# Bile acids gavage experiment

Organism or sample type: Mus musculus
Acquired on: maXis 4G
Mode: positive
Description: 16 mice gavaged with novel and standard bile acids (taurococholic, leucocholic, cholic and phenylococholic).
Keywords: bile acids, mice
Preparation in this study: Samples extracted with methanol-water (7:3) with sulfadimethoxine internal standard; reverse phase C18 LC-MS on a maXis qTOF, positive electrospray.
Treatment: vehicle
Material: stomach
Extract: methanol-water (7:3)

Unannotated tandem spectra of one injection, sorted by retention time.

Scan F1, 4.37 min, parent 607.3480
(601.3098 28%)
(596.3794 25%)
(487.2292 22%)
(484.2975 32%)
(483.2904 54%)
(376.1981 26%)
(371.2153 21%)
(370.2074 100%)
(360.1713 21%)
(359.1731 34%)
(357.1732 19%)
(353.1765 21%)
(342.2346 21%)
(339.1721 21%)
(260.1618 19%)
(257.1218 23%)
(243.1355 21%)
(243.1055 19%)
(242.1498 82%)
(214.1524 24%)
(120.0771 24%)
(101.0729 18%)

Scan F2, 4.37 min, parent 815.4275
(789.4620 10%)
(676.3641 16%)
(671.3884 10%)
(620.2331 8%)
(584.3432 21%)
(564.2925 18%)
(563.3045 14%)
(525.2934 8%)
(480.2867 12%)
(463.1806 9%)
(458.3165 7%)
(443.7573 13%)
(436.2339 14%)
(435.2375 100%)
(391.1957 8%)
(324.2337 9%)
(256.1221 7%)
(211.1476 28%)
(208.0542 10%)
(184.1517 13%)
(183.1447 9%)
(175.1198 11%)

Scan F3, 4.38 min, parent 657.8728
(642.4357 5%)
(611.3555 5%)
(592.3146 10%)
(591.3118 16%)
(571.3829 6%)
(570.2009 5%)
(569.2222 8%)
(481.2469 5%)
(458.3130 7%)
(433.2459 13%)
(370.1985 6%)
(368.1515 5%)
(321.1597 19%)
(320.1597 100%)
(257.1273 4%)
(245.1263 10%)
(242.1495 5%)
(237.1334 6%)
(227.1726 14%)
(223.1104 7%)
(199.1810 6%)
(110.0729 4%)

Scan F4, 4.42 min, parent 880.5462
(880.5500 59%)
(654.4057 6%)
(653.4081 20%)
(652.4022 63%)
(639.4074 9%)
(634.3912 13%)
(624.4089 9%)
(618.3180 7%)
(565.3696 19%)
(539.3163 14%)
(527.3269 33%)
(526.3218 100%)
(480.2731 9%)
(452.2857 13%)
(442.2723 6%)
(355.2307 22%)
(317.1948 6%)
(316.1844 17%)
(298.1755 32%)
(242.1499 23%)
(230.1563 7%)
(229.1556 16%)

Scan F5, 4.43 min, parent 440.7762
(439.2262 4%)
(332.1744 3%)
(315.1534 3%)
(298.1800 11%)
(280.1623 5%)
(266.1597 8%)
(265.1537 21%)
(250.1264 4%)
(248.1294 5%)
(242.1485 10%)
(230.1501 7%)
(229.1543 33%)
(217.1241 4%)
(211.1418 11%)
(185.0901 5%)
(183.1506 10%)
(178.0575 17%)
(177.0553 100%)
(169.0980 4%)
(157.0965 7%)
(145.0299 14%)
(86.0995 5%)

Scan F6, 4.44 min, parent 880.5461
(880.5497 73%)
(653.4021 25%)
(652.4053 41%)
(640.4143 9%)
(639.3954 11%)
(634.3792 12%)
(618.3238 13%)
(566.3793 12%)
(565.3659 13%)
(540.3251 10%)
(539.3241 12%)
(527.3318 29%)
(526.3192 100%)
(452.2864 12%)
(355.2393 12%)
(316.1845 21%)
(298.1724 39%)
(242.1505 25%)
(229.1512 36%)
(228.1679 12%)
(213.1227 9%)
(211.1448 15%)

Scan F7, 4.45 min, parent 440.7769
(339.2186 3%)
(318.2254 3%)
(285.1241 3%)
(280.1697 4%)
(279.0982 4%)
(265.1507 11%)
(248.1269 3%)
(242.1565 3%)
(230.1340 3%)
(229.1534 8%)
(211.1441 12%)
(209.0544 4%)
(183.1457 5%)
(178.0536 9%)
(177.0541 100%)
(148.1235 3%)
(145.0282 15%)
(145.0077 3%)
(129.0654 3%)
(117.0319 5%)
(86.0986 4%)
(61.9675 4%)

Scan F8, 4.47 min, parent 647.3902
(554.2489 10%)
(527.3262 7%)
(526.3180 15%)
(526.2761 4%)
(525.2935 6%)
(485.2697 4%)
(429.2072 6%)
(369.2106 6%)
(343.2038 4%)
(316.1874 23%)
(313.1848 7%)
(298.1742 21%)
(273.1430 15%)
(261.1223 6%)
(242.1062 5%)
(235.1076 5%)
(230.1508 11%)
(229.1536 100%)
(201.1244 5%)
(185.0906 10%)
(132.1018 5%)
(86.0971 5%)

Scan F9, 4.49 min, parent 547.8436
(526.3197 12%)
(457.2760 9%)
(456.2807 14%)
(429.2805 5%)
(412.2553 5%)
(412.2239 5%)
(411.2550 6%)
(355.2344 5%)
(343.1967 19%)
(316.1879 19%)
(298.1749 14%)
(230.1595 13%)
(229.1528 100%)
(211.1429 14%)
(197.1308 6%)
(187.1445 4%)
(185.1280 5%)
(185.0935 11%)
(183.1446 5%)
(157.1357 5%)
(157.0988 5%)
(132.1009 5%)

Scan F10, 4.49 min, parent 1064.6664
(1064.6661 94%)
(838.5336 7%)
(837.5261 16%)
(836.5304 37%)
(818.5026 6%)
(750.5123 7%)
(749.4966 17%)
(723.4416 9%)
(640.4138 14%)
(639.4076 18%)
(540.3561 16%)
(539.3547 43%)
(527.3207 30%)
(526.3211 100%)
(526.2678 7%)
(512.3615 6%)
(511.3606 12%)
(426.2726 14%)
(354.1838 6%)
(316.1851 7%)
(298.1765 6%)
(204.0853 7%)

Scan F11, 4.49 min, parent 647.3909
(639.3980 5%)
(637.3553 5%)
(619.2585 3%)
(554.2296 4%)
(542.2880 4%)
(527.3223 4%)
(526.3313 15%)
(508.3051 4%)
(480.2802 5%)
(439.2764 5%)
(397.2020 3%)
(376.2184 3%)
(316.1836 14%)
(313.1883 4%)
(298.1711 11%)
(230.1562 11%)
(229.1531 100%)
(212.1488 3%)
(211.1386 5%)
(200.1043 4%)
(185.0869 11%)
(183.1445 5%)

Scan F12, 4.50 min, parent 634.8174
(629.3277 3%)
(626.3553 5%)
(625.3648 8%)
(527.3141 6%)
(526.3285 12%)
(512.2812 3%)
(497.3142 3%)
(497.2581 3%)
(495.2608 4%)
(384.2292 3%)
(316.1867 24%)
(313.1854 8%)
(298.1755 10%)
(296.1610 5%)
(280.1657 3%)
(230.1552 19%)
(229.1533 100%)
(211.1429 9%)
(200.1045 3%)
(185.0938 5%)
(183.1511 5%)
(86.0977 3%)

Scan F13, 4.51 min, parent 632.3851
(626.3647 4%)
(625.3651 11%)
(527.3216 4%)
(526.3222 9%)
(512.2814 4%)
(497.2957 2%)
(495.2637 3%)
(455.2538 3%)
(384.2268 3%)
(317.1888 5%)
(316.1856 16%)
(313.1874 5%)
(298.1750 12%)
(296.1571 3%)
(281.1591 2%)
(230.1561 13%)
(229.1537 100%)
(211.1402 3%)
(200.1071 5%)
(185.0901 2%)
(183.1466 4%)

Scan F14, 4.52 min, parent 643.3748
(625.3710 4%)
(554.2433 3%)
(527.3147 3%)
(526.3250 12%)
(512.2831 2%)
(495.2582 2%)
(455.2604 3%)
(384.2047 2%)
(316.1840 14%)
(313.1862 8%)
(298.1717 9%)
(268.1611 2%)
(230.1561 6%)
(229.1543 100%)
(211.1415 3%)
(207.0573 3%)
(200.1035 7%)
(185.0913 3%)
(183.1488 3%)
(182.0915 3%)
(172.1082 3%)
(86.0970 3%)

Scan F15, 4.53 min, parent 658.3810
(655.3763 8%)
(542.2962 4%)
(527.3215 6%)
(526.3255 11%)
(525.2645 4%)
(397.2106 3%)
(317.1899 5%)
(316.1859 21%)
(313.1856 12%)
(298.1732 12%)
(280.1637 5%)
(268.1640 3%)
(230.1581 13%)
(229.1540 100%)
(211.1455 4%)
(200.1033 14%)
(185.0913 7%)
(183.1477 5%)
(182.0901 4%)
(172.1075 11%)
(129.1047 4%)
(86.0983 5%)

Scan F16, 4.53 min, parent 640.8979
(625.3562 6%)
(527.3221 5%)
(526.3190 8%)
(439.2293 4%)
(399.1921 4%)
(342.1715 7%)
(316.1816 13%)
(313.1850 7%)
(312.1934 4%)
(299.1754 4%)
(298.1752 17%)
(248.1514 5%)
(230.1517 6%)
(229.1530 100%)
(211.1428 8%)
(207.0582 4%)
(200.1035 5%)
(183.1527 5%)
(179.0465 4%)
(172.1081 5%)
(159.0948 4%)
(86.0984 6%)

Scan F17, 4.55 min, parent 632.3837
(625.3636 9%)
(526.3317 11%)
(512.2709 5%)
(468.2531 9%)
(438.2367 6%)
(400.1839 6%)
(383.1325 6%)
(371.2290 6%)
(339.2026 9%)
(316.1845 24%)
(298.1756 12%)
(296.1623 7%)
(285.1885 6%)
(284.1419 7%)
(280.1633 7%)
(230.1607 8%)
(229.1523 100%)
(213.1227 8%)
(183.1440 9%)
(182.0898 7%)
(172.1033 6%)
(123.0506 6%)

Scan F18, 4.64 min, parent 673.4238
(671.2614 8%)
(596.3745 5%)
(448.2613 5%)
(447.2611 11%)
(353.1656 5%)
(340.2557 6%)
(335.1759 22%)
(334.1745 100%)
(314.2026 5%)
(246.1397 9%)
(245.1290 38%)
(237.1181 20%)
(227.1734 25%)
(218.1326 6%)
(217.1330 31%)
(201.1229 6%)
(199.1769 29%)
(177.0539 6%)
(169.1004 11%)
(159.0924 6%)
(147.0748 17%)
(130.0481 5%)

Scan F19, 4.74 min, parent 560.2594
(560.2576 100%)
(558.2323 11%)
(554.2515 6%)
(551.1989 5%)
(505.2591 5%)
(486.2584 8%)
(462.2632 7%)
(337.2544 4%)
(314.1670 5%)
(305.2211 4%)
(274.1659 6%)
(260.1834 5%)
(253.1889 8%)
(241.1192 6%)
(230.1550 5%)
(225.1715 4%)
(193.1228 4%)
(162.0220 4%)
(146.1205 5%)
(129.1001 4%)

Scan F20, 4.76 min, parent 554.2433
(554.2462 100%)
(539.2886 4%)
(538.2831 9%)
(538.2210 4%)
(537.2369 9%)
(536.2343 21%)
(520.2731 9%)
(519.2264 4%)
(503.2619 6%)
(502.2611 18%)
(484.2440 20%)
(462.2662 6%)
(414.2687 5%)
(413.2629 14%)
(396.2580 5%)
(395.2538 13%)
(359.2379 8%)
(338.2504 5%)
(337.2368 4%)
(184.0711 21%)
(177.0602 4%)
(148.0021 37%)

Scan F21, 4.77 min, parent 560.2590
(560.2639 100%)
(558.7542 4%)
(554.2386 16%)
(551.2285 4%)
(551.1962 5%)
(515.2261 4%)
(486.2201 5%)
(337.2517 9%)
(319.0349 5%)
(301.1857 5%)
(277.9691 4%)
(273.1646 5%)
(225.1635 4%)
(155.0776 5%)
(147.0447 4%)
(132.0798 6%)
(84.0477 4%)

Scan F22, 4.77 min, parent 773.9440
(517.2874 14%)
(516.2926 43%)
(499.2966 8%)
(498.2864 82%)
(482.2894 7%)
(481.2778 33%)
(480.2763 78%)
(480.2078 6%)
(465.2693 8%)
(464.2734 12%)
(463.2711 40%)
(462.3967 5%)
(462.2642 100%)
(381.0765 5%)
(338.2603 7%)
(337.2508 11%)
(317.1852 5%)
(245.1294 8%)
(207.0588 8%)
(187.1073 6%)
(174.0553 7%)
(86.0997 6%)

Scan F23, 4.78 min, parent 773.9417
(674.3600 4%)
(535.1915 6%)
(518.2945 4%)
(516.2984 46%)
(499.2841 22%)
(498.2863 64%)
(482.2708 6%)
(481.2725 16%)
(480.2792 75%)
(472.2482 5%)
(464.2667 14%)
(463.2734 23%)
(462.2645 100%)
(337.2532 12%)
(319.2428 9%)
(294.1703 7%)
(254.1543 5%)
(227.1692 5%)
(217.0741 5%)
(203.1096 5%)
(192.0621 6%)
(175.1318 5%)

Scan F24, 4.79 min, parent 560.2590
(560.2604 100%)
(558.2292 7%)
(554.2495 6%)
(525.2531 5%)
(504.2388 4%)
(485.2465 5%)
(462.2740 6%)
(360.1078 4%)
(338.2553 6%)
(337.2534 9%)
(319.2369 5%)
(306.1370 4%)
(266.1446 4%)
(252.0988 6%)
(227.0947 4%)
(211.1296 4%)
(209.1321 4%)
(180.0829 4%)
(147.9989 4%)
(104.1067 5%)
(84.0473 4%)

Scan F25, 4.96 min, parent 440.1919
(422.1514 6%)
(351.0907 10%)
(326.1074 8%)
(325.1110 21%)
(308.0956 5%)
(307.0927 7%)
(276.1678 6%)
(265.0795 8%)
(261.0615 5%)
(178.0580 8%)
(177.0526 100%)
(174.0035 6%)
(153.0637 7%)
(145.0270 29%)
(106.0416 6%)

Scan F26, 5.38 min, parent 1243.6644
(973.3014 2%)
(840.5687 8%)
(839.5616 44%)
(839.4268 3%)
(838.4285 3%)
(837.6229 3%)
(837.5800 4%)
(836.6184 18%)
(835.6135 60%)
(835.4445 2%)
(834.6114 100%)
(834.4850 3%)
(819.5836 9%)
(818.5873 24%)
(817.5893 38%)
(674.4238 2%)
(638.3712 3%)
(431.2694 3%)
(427.3262 8%)
(426.3211 21%)
(373.2757 5%)
(147.1064 2%)

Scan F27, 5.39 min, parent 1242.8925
(839.5626 11%)
(836.6126 6%)
(835.6120 30%)
(834.6079 56%)
(820.5914 2%)
(819.5862 14%)
(818.5838 53%)
(817.5811 100%)
(799.5695 3%)
(431.2737 4%)
(427.3219 23%)
(426.3187 85%)
(391.2804 3%)
(374.2748 4%)
(373.2712 12%)
(355.2629 4%)

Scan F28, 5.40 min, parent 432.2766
(432.2764 100%)
(358.2714 6%)
(356.2648 4%)
(355.2552 5%)
(253.1915 3%)
(227.1803 4%)
(215.1715 3%)
(213.1690 4%)
(206.0174 3%)
(202.9998 3%)
(191.1393 4%)
(183.1135 3%)
(181.0660 3%)
(159.1199 3%)
(145.0940 3%)
(123.0820 3%)
(107.0856 4%)

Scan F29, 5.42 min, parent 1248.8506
(850.4678 9%)
(841.5616 9%)
(840.5676 66%)
(839.5613 100%)
(820.5880 7%)
(819.5896 14%)
(818.5780 18%)
(741.3185 5%)
(738.3807 6%)
(737.3862 9%)
(574.3198 9%)
(460.2811 8%)
(449.2845 7%)
(432.2657 7%)
(431.2742 61%)
(428.3383 8%)
(427.3226 11%)
(426.3196 16%)
(373.2653 6%)
(331.2310 7%)
(242.1528 5%)
(217.0625 7%)

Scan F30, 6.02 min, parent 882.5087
(470.3114 3%)
(469.3103 26%)
(468.3069 100%)
(450.2933 4%)
(184.0720 18%)
(104.1071 9%)

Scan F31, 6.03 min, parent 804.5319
(604.3240 12%)
(586.3028 10%)
(557.3066 21%)
(556.3040 57%)
(539.2933 8%)
(538.2838 10%)
(491.2895 21%)
(490.2900 59%)
(439.1902 10%)
(438.1942 31%)
(437.1908 94%)
(432.2150 10%)
(431.2133 20%)
(391.2467 10%)
(338.2736 24%)
(337.2722 100%)
(220.0349 20%)
(188.0871 10%)
(184.0715 13%)
(152.0685 26%)
(140.0694 9%)
(104.1083 41%)

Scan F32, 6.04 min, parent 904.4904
(565.3066 2%)
(492.2907 3%)
(491.2914 23%)
(490.2883 100%)
(468.2991 3%)
(437.1919 5%)
(432.2175 3%)
(431.2182 12%)
(270.1407 3%)
(185.1257 2%)
(155.0878 2%)
(120.0793 3%)
(104.1086 6%)

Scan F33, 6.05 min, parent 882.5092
(773.4517 4%)
(699.1241 3%)
(516.7906 4%)
(507.2769 3%)
(471.2534 4%)
(469.3124 31%)
(468.3065 100%)
(451.2914 6%)
(450.3046 6%)
(437.1985 4%)
(279.1457 3%)
(258.1582 3%)
(215.1290 4%)
(201.1224 6%)
(198.1241 3%)
(184.0713 34%)
(177.0584 4%)
(136.0750 4%)
(120.0811 4%)
(104.1059 12%)
(101.0637 5%)
(86.0970 7%)

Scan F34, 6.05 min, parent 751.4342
(712.3709 5%)
(522.2320 6%)
(502.3027 9%)
(490.2975 6%)
(439.2039 5%)
(438.1954 33%)
(437.1912 100%)
(431.2216 11%)
(424.2853 8%)
(359.2062 5%)
(357.1540 5%)
(333.0417 7%)
(276.0634 8%)
(245.1424 5%)
(241.1503 5%)
(220.0324 7%)
(208.1089 5%)
(193.0742 5%)
(171.0681 6%)
(152.0703 12%)
(104.1067 7%)
(84.0837 6%)

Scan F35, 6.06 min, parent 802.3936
(784.3873 9%)
(604.3228 7%)
(587.3157 6%)
(586.3348 8%)
(557.3025 13%)
(556.3046 47%)
(538.2905 7%)
(490.2917 19%)
(438.1885 8%)
(437.1924 100%)
(437.1312 6%)
(431.2184 10%)
(391.2570 7%)
(385.2035 6%)
(338.2734 8%)
(337.2717 36%)
(294.0816 5%)
(242.1845 7%)
(220.0360 14%)
(188.0903 5%)
(119.0868 9%)
(104.1095 12%)

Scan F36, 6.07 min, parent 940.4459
(940.4518 20%)
(778.4077 16%)
(742.3804 18%)
(598.3486 9%)
(581.3133 13%)
(580.3280 32%)
(562.3125 14%)
(544.3019 9%)
(533.3090 48%)
(532.2982 100%)
(514.2969 10%)
(490.2943 9%)
(468.3042 29%)
(454.2940 13%)
(314.2700 12%)
(313.2698 18%)
(258.1228 8%)
(170.0817 12%)
(152.0705 38%)
(136.0743 12%)
(119.0838 12%)
(104.1073 11%)

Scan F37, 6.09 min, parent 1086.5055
(1068.4917 13%)
(924.4524 10%)
(762.4058 9%)
(727.3872 8%)
(726.3908 11%)
(600.3466 23%)
(583.3303 9%)
(582.3336 12%)
(564.3279 35%)
(547.3171 13%)
(546.3152 50%)
(541.3049 14%)
(540.3014 32%)
(518.3172 12%)
(517.3088 41%)
(516.3058 100%)
(439.2968 12%)
(438.2912 27%)
(294.0699 16%)
(188.0878 9%)
(152.0736 11%)
(104.1085 17%)

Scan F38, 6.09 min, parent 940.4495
(581.3293 2%)
(580.3239 5%)
(562.3273 3%)
(541.3007 3%)
(540.2936 8%)
(533.3096 3%)
(532.3005 16%)
(520.3292 4%)
(519.3248 29%)
(518.3223 100%)
(517.3143 8%)
(516.2995 25%)
(514.3022 3%)
(481.2202 2%)
(457.2266 4%)
(454.3022 3%)
(314.2787 2%)
(313.2720 6%)
(204.0854 3%)
(184.0742 6%)
(152.0669 3%)
(104.1075 10%)

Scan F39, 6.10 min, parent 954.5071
(642.1121 6%)
(611.9553 6%)
(541.3145 21%)
(540.3046 100%)
(534.3110 17%)
(533.2960 6%)
(532.3301 17%)
(530.3177 6%)
(518.3154 12%)
(481.2320 16%)
(473.2638 6%)
(437.1810 6%)
(435.1756 6%)
(268.0256 6%)
(257.2715 6%)
(184.0771 9%)
(146.9797 8%)
(132.9920 6%)
(129.0962 6%)
(105.1116 7%)
(104.1086 81%)
(86.0994 11%)

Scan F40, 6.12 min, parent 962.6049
(543.3282 2%)
(542.3143 8%)
(541.3099 26%)
(540.3049 100%)
(540.2355 2%)
(540.2071 2%)
(538.2804 2%)
(482.2337 2%)
(481.2288 12%)
(476.3073 9%)
(454.3271 5%)
(104.1084 8%)

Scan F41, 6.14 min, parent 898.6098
(478.3127 4%)
(477.3138 23%)
(476.3108 100%)
(454.3295 3%)
(417.2337 11%)
(104.1090 8%)

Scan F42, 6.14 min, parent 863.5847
(476.3080 10%)
(456.3396 3%)
(455.3316 29%)
(454.3273 100%)
(454.2280 2%)
(453.2777 5%)
(452.2766 15%)
(445.2894 2%)
(434.2702 4%)
(417.2354 4%)
(410.2633 9%)
(391.2245 3%)
(312.2550 5%)
(311.2546 8%)
(184.0736 2%)
(104.1086 12%)

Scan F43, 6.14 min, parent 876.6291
(540.3052 4%)
(521.2018 3%)
(516.3043 3%)
(477.3217 7%)
(476.3079 12%)
(468.3106 4%)
(456.3010 4%)
(455.3297 14%)
(454.3261 100%)
(454.2332 4%)
(453.3195 6%)
(453.2768 6%)
(452.3025 13%)
(452.2756 17%)
(434.2614 4%)
(417.2305 3%)
(312.2534 4%)
(311.2548 10%)
(216.0660 4%)
(184.0710 4%)
(120.0855 4%)
(104.1066 19%)

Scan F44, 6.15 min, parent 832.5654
(540.6036 6%)
(540.3056 7%)
(516.3035 5%)
(477.3085 8%)
(476.3094 21%)
(474.2847 5%)
(423.2964 5%)
(417.2317 8%)
(413.1803 7%)
(412.2758 5%)
(411.2679 20%)
(410.2614 100%)
(392.2545 12%)
(368.2259 8%)
(367.2319 8%)
(320.1610 5%)
(313.2677 5%)
(256.2613 10%)
(238.2499 14%)
(198.0585 5%)
(171.1087 5%)
(104.1043 12%)

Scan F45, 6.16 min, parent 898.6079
(517.3030 3%)
(516.3054 8%)
(494.3203 13%)
(478.3148 3%)
(477.3143 30%)
(476.4261 3%)
(476.3110 100%)
(475.2950 28%)
(474.2955 73%)
(454.3227 5%)
(452.3055 15%)
(417.2362 13%)
(417.1837 3%)
(416.2148 5%)
(415.2191 17%)
(218.1531 3%)
(200.1051 3%)
(184.0730 6%)
(173.0270 3%)
(136.0774 3%)
(104.1082 30%)
(86.0980 3%)

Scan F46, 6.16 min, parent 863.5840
(517.3066 5%)
(516.3026 9%)
(494.3230 4%)
(476.3188 9%)
(475.2998 5%)
(474.2973 11%)
(457.2327 4%)
(456.3394 5%)
(455.3311 16%)
(454.3269 56%)
(454.2379 5%)
(453.3159 48%)
(452.3102 100%)
(452.1792 4%)
(417.2314 7%)
(415.2143 7%)
(410.2534 4%)
(313.2690 4%)
(312.2601 5%)
(311.2563 7%)
(184.0692 4%)
(104.1072 13%)

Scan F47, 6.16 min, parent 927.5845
(925.6005 9%)
(564.3315 12%)
(547.3262 5%)
(546.3207 10%)
(519.3192 5%)
(518.3207 16%)
(517.3152 27%)
(516.3052 76%)
(494.3209 7%)
(477.3092 13%)
(476.3071 49%)
(475.2948 33%)
(474.2959 100%)
(457.2252 8%)
(452.3096 18%)
(438.2949 7%)
(417.2329 8%)
(415.2245 12%)
(294.0799 8%)
(276.0607 6%)
(152.0676 6%)
(104.1080 38%)

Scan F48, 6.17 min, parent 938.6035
(528.3019 4%)
(518.3120 13%)
(517.3071 38%)
(516.3066 100%)
(516.2201 6%)
(494.3204 18%)
(492.3036 5%)
(477.3004 6%)
(476.2944 7%)
(475.3090 8%)
(474.2935 27%)
(458.2634 4%)
(458.2299 6%)
(457.2362 16%)
(455.3269 5%)
(454.3224 8%)
(453.3135 15%)
(452.3163 22%)
(415.2203 11%)
(313.2668 6%)
(184.0757 7%)
(104.1075 47%)

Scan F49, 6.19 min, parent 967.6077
(967.6107 11%)
(558.3120 3%)
(519.3171 2%)
(518.3145 9%)
(517.3058 24%)
(516.3055 100%)
(516.2374 4%)
(495.3298 2%)
(494.3207 8%)
(476.3056 10%)
(475.2957 11%)
(474.2917 34%)
(458.2374 5%)
(457.2277 14%)
(452.3101 9%)
(415.2213 4%)
(104.1075 31%)

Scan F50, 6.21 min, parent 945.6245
(945.6299 12%)
(552.1828 3%)
(517.3148 3%)
(516.3016 11%)
(508.3264 4%)
(496.3258 3%)
(495.3235 24%)
(494.3227 100%)
(494.2526 4%)
(476.3169 3%)
(475.2956 3%)
(474.2829 4%)
(457.2278 5%)
(455.3294 2%)
(454.3260 12%)
(453.3120 24%)
(452.3115 73%)
(185.0760 4%)
(184.0731 9%)
(104.1083 21%)
(86.1003 2%)

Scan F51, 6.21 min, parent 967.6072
(967.6190 15%)
(930.4199 5%)
(805.4307 7%)
(768.3818 6%)
(588.3221 11%)
(559.3177 22%)
(558.3193 33%)
(540.2973 7%)
(518.3243 8%)
(517.3076 28%)
(516.3043 100%)
(494.3226 17%)
(480.3055 6%)
(476.3053 10%)
(474.2963 50%)
(457.2353 10%)
(452.3128 6%)
(339.2873 12%)
(220.0297 5%)
(152.0704 18%)
(105.1094 9%)
(104.1070 46%)

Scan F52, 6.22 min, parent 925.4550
(923.0084 8%)
(922.0058 32%)
(890.4395 4%)
(600.3360 4%)
(565.3312 6%)
(564.3260 10%)
(547.3128 9%)
(546.3200 18%)
(518.3166 4%)
(517.3091 35%)
(516.3056 100%)
(516.2406 3%)
(474.2909 6%)
(439.3020 4%)
(438.2947 10%)
(294.0692 5%)
(276.0606 3%)
(188.0935 4%)
(170.0824 5%)
(153.0757 3%)
(152.0708 10%)
(104.1070 5%)

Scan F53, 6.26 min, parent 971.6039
(701.3606 3%)
(574.2085 3%)
(571.2748 3%)
(567.2960 3%)
(517.2986 3%)
(516.3076 8%)
(500.2808 3%)
(496.3239 4%)
(495.3290 29%)
(494.3212 100%)
(494.2737 4%)
(479.2816 4%)
(475.2859 4%)
(466.7547 3%)
(457.2337 3%)
(454.3192 3%)
(337.2741 7%)
(245.1312 3%)
(208.1054 3%)
(184.0732 13%)
(104.1083 10%)
(86.0961 3%)

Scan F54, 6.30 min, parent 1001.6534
(1001.6553 28%)
(999.6791 9%)
(623.4395 2%)
(543.3336 4%)
(542.3174 11%)
(522.3401 5%)
(521.3378 29%)
(520.3378 90%)
(504.3061 5%)
(502.3179 5%)
(496.3373 3%)
(484.3397 3%)
(483.3244 17%)
(483.2464 3%)
(482.3214 85%)
(481.3441 13%)
(480.3433 31%)
(464.3095 3%)
(185.0733 7%)
(184.0723 100%)
(124.9994 2%)
(104.1099 12%)

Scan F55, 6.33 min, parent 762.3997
(726.3861 4%)
(565.3348 3%)
(564.3289 7%)
(547.3200 5%)
(546.3165 16%)
(518.3122 6%)
(517.3093 28%)
(516.3058 100%)
(498.2980 3%)
(438.2934 9%)
(393.2575 9%)
(350.1408 7%)
(294.0732 5%)
(276.0623 13%)
(220.0359 9%)
(206.1000 3%)
(188.0901 4%)
(184.0732 6%)
(170.0823 4%)
(152.0698 20%)
(140.0718 3%)
(122.0598 5%)

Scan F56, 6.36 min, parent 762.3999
(564.3265 6%)
(547.3135 4%)
(546.3155 16%)
(520.3365 3%)
(518.3115 6%)
(517.3105 31%)
(516.3051 100%)
(483.2482 5%)
(438.2977 4%)
(393.2607 10%)
(350.1463 3%)
(294.0740 4%)
(276.0610 20%)
(220.0370 13%)
(206.1057 3%)
(188.0896 10%)
(184.0725 22%)
(170.0822 5%)
(152.0689 13%)
(140.0695 9%)
(134.0607 3%)
(122.0604 8%)

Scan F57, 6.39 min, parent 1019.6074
(545.3392 2%)
(544.3334 6%)
(543.3221 10%)
(542.3182 38%)
(522.3437 5%)
(521.3427 26%)
(520.3365 100%)
(502.3220 2%)
(483.2508 3%)
(184.0705 7%)
(104.1074 9%)

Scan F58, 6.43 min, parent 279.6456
(272.9604 8%)
(246.9883 7%)
(244.0194 9%)
(228.9759 29%)
(216.9765 19%)
(196.0569 17%)
(190.9580 8%)
(185.0787 8%)
(184.0729 100%)
(166.0663 8%)
(163.0117 10%)
(162.9476 11%)
(154.9375 10%)
(149.0142 16%)
(136.9319 9%)
(131.0024 18%)
(124.9993 15%)
(119.0862 9%)
(112.9921 8%)
(104.1085 20%)
(91.0569 7%)
(86.0999 11%)

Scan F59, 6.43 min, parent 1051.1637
(1041.6848 7%)
(1040.6648 11%)
(1039.6853 7%)
(566.3293 6%)
(544.3392 6%)
(543.3410 8%)
(542.3217 69%)
(530.3248 6%)
(522.3408 6%)
(522.2670 7%)
(521.3391 34%)
(521.2872 5%)
(520.3380 100%)
(520.2620 9%)
(502.3168 5%)
(490.3102 5%)
(469.3520 6%)
(468.3443 11%)
(454.2935 11%)
(313.2811 5%)
(184.0758 6%)
(104.1075 13%)

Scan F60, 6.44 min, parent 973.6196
(543.3215 4%)
(542.3217 11%)
(522.3454 5%)
(521.3412 25%)
(520.3378 100%)
(502.3259 3%)
(468.3452 3%)
(184.0726 10%)
(104.1086 9%)
